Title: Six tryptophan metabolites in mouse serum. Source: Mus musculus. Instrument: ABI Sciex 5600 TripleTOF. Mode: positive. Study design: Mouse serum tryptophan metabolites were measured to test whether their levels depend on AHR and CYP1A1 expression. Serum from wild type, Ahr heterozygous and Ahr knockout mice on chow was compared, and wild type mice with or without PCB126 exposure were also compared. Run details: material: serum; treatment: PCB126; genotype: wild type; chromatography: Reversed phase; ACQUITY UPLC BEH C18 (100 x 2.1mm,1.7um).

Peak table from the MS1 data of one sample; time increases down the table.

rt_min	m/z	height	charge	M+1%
13.54	579.4133	1.6e3	-	-
13.54	236.1643	1.5e3	-	-
13.54	317.2088	1.4e3	-	-
13.54	313.2364	1.2e3	-	-
13.54	379.2832	1.1e3	-	-
13.54	559.4263	1.0e3	-	-
13.54	633.3840	9.2e2	-	-
13.54	269.1353	9.0e2	-	-
13.54	449.2885	7.7e2	-	-
13.54	302.1654	7.6e2	-	-
13.54	162.0758	7.4e2	-	-
13.58	309.2273	2.2e3	-	-
13.58	616.4631	2.2e3	-	-
13.58	425.3114	2.1e3	-	-
13.58	359.2041	2.0e3	-	-
13.58	683.4579	2.0e3	1	47
13.58	122.0957	2.0e3	-	-
13.58	271.1517	2.0e3	-	-
13.58	368.2658	1.3e3	-	-
13.58	498.3621	1.0e3	-	-
13.58	143.9587	9.7e2	-	-
13.58	340.3556	9.1e2	-	-
13.58	451.2940	9.1e2	-	-
13.58	621.4161	9.0e2	-	-
13.62	339.2511	2.0e3	-	-
13.62	713.4684	2.0e3	-	-
13.62	743.5144	2.0e3	1	50
13.62	625.4153	1.9e3	1	56
13.62	396.2615	1.9e3	-	-
13.62	409.2748	1.8e3	-	-
13.62	526.3621	1.5e3	-	-
13.62	281.2475	1.5e3	-	-
13.62	644.4575	1.3e3	-	-
13.62	629.4345	8.9e2	-	-
13.62	715.5197	8.8e2	-	-
13.62	485.3509	8.1e2	-	-
13.62	510.3235	7.6e2	-	-
13.70	126.9616	1.5e3	-	-
13.70	319.1630	1.3e3	-	-
13.78	193.1581	1.8e3	-	-
